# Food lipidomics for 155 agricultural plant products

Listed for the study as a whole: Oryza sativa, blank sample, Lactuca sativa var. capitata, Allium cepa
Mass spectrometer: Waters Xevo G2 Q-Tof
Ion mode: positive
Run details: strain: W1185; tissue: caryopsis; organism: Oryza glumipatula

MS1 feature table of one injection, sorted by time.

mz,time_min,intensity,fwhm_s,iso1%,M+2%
195.137,13.58,1.1e3,3,-,-
179.108,13.58,7.6e2,12,-,-
269.174,13.58,7.0e2,5,-,-
201.112,13.58,1.1e3,2,-,-
272.153,13.58,6.0e2,1,-,-
171.149,13.60,1.3e3,2,-,-
211.096,13.60,1.1e3,4,-,-
197.115,13.60,9.5e2,3,-,-
274.172,13.60,9.4e2,4,-,-
113.061,13.60,9.3e2,2,-,-
244.156,13.61,1.0e3,9,-,-
139.048,13.61,8.9e2,7,-,-
167.109,13.61,1.5e3,2,-,-
229.145,13.61,1.4e3,4,-,-
228.198,13.61,1.2e3,11,-,-
288.184,13.61,7.0e2,4,-,-
195.104,13.62,8.0e2,6,-,-
318.189,13.62,6.0e2,4,-,-
304.173,13.62,7.2e2,5,-,-
193.124,13.62,6.2e2,3,-,-
260.150,13.63,1.4e3,14,-,-
262.164,13.63,9.2e2,2,-,-
123.077,13.63,7.7e2,3,-,-
237.147,13.63,1.1e3,5,-,-
269.138,13.63,9.1e2,5,18,-
239.162,13.63,6.5e2,3,-,-
285.169,13.63,6.5e2,2,-,-
181.087,13.63,6.2e2,5,-,-
267.149,13.64,9.4e2,5,-,-
213.151,13.64,7.2e2,4,-,-
234.133,13.64,8.5e2,3,-,-
241.142,13.64,8.0e2,6,-,-
167.069,13.65,8.4e2,1,-,-
239.129,13.65,7.9e2,4,-,-
255.125,13.65,7.1e2,2,-,-
185.080,13.65,6.7e2,4,-,-
269.170,13.65,6.2e2,2,-,-
235.137,13.65,9.2e2,2,-,-
155.070,13.65,7.7e2,3,-,-
201.113,13.66,1.0e3,2,-,-
151.093,13.66,8.9e2,1,-,-
245.144,13.66,8.4e2,2,-,-
243.123,13.66,7.2e2,2,-,-
195.135,13.67,1.0e3,3,-,-
234.137,13.67,7.5e2,2,-,-
123.082,13.67,1.5e3,3,-,-
190.958,13.67,1.3e3,9,-,-
271.188,13.67,6.6e2,3,-,-
285.165,13.67,8.4e2,2,-,-
181.086,13.67,7.6e2,1,-,-
199.130,13.67,6.1e2,1,-,-
139.049,13.68,1.0e3,7,-,-
199.136,13.68,6.1e2,5,-,-
187.097,13.68,7.4e2,2,-,-
283.107,13.68,7.3e2,2,-,-
151.098,13.68,6.4e2,2,-,-
213.151,13.69,1.0e3,2,-,-
229.105,13.69,8.2e2,3,-,-
129.100,13.69,6.9e2,7,-,-
185.118,13.69,1.2e3,11,-,-
139.074,13.69,8.2e2,4,-,-
255.158,13.70,1.4e3,10,-,-
253.143,13.70,1.1e3,3,-,-
245.134,13.70,8.6e2,3,-,-
204.120,13.70,7.0e2,2,-,-
201.116,13.70,7.3e2,2,-,-
295.149,13.70,6.3e2,2,-,-
199.097,13.70,6.2e2,2,-,-
167.105,13.71,1.1e3,2,-,-
197.116,13.71,1.0e3,5,-,-
271.156,13.71,8.1e2,2,-,-
171.103,13.72,1.2e3,9,-,-
318.193,13.72,9.9e2,5,-,-
225.114,13.72,9.8e2,6,-,-
139.078,13.72,7.7e2,2,-,-
251.183,13.72,9.0e2,4,-,-
141.094,13.72,8.1e2,7,-,-
183.138,13.72,7.9e2,2,-,-
213.118,13.72,7.1e2,3,-,-
255.122,13.72,6.5e2,3,-,-
228.136,13.72,6.0e2,2,-,-
167.069,13.73,6.9e2,3,-,-
153.097,13.73,6.8e2,2,-,-
228.196,13.73,1.2e3,6,-,-
213.146,13.73,1.0e3,2,-,-
163.128,13.73,6.5e2,1,-,-
213.149,13.73,9.3e2,7,-,-
279.160,13.73,7.4e2,1,-,-
257.135,13.73,7.4e2,5,-,-
167.108,13.74,1.4e3,21,-,-
288.181,13.74,9.9e2,6,-,-
313.199,13.74,7.3e2,2,-,-
271.151,13.74,6.8e2,3,-,-
188.963,13.74,1.2e3,2,-,-
193.125,13.74,9.4e2,6,-,-
141.091,13.74,7.6e2,13,-,-
269.174,13.74,7.4e2,6,-,-
129.103,13.74,7.4e2,5,-,-
244.155,13.75,9.7e2,7,-,-
169.123,13.75,8.1e2,2,-,-
